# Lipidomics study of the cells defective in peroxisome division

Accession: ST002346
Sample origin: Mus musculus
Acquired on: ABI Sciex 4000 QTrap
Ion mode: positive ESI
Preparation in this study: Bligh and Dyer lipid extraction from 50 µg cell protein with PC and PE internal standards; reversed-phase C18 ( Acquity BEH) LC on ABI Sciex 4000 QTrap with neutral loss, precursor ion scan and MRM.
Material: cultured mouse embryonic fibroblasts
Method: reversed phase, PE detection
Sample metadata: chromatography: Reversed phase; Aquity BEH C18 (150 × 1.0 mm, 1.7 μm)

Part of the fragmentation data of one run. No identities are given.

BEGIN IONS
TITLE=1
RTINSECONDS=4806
433.1 50
454.2 100
600.3 50
END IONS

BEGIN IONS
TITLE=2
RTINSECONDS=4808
450.2 100
END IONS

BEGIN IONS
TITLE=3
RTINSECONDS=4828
1130.3 100
END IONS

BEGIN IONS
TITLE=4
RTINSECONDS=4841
504.4 100
END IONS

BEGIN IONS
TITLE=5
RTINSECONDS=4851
611.1 100
757.9 100
END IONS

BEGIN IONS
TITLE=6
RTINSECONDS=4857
490.1 100
703.0 100
END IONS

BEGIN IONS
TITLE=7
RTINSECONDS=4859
681.2 100
END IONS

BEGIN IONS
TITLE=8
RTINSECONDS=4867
540.2 100
702.3 100
END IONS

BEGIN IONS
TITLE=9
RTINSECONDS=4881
759.4 100
END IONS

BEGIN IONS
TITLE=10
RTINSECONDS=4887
468.1 100
858.9 100
1041.4 100
END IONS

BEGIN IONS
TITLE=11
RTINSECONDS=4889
429.2 100
460.3 50
514.0 100
664.6 50
END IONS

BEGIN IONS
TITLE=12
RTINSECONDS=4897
733.1 100
END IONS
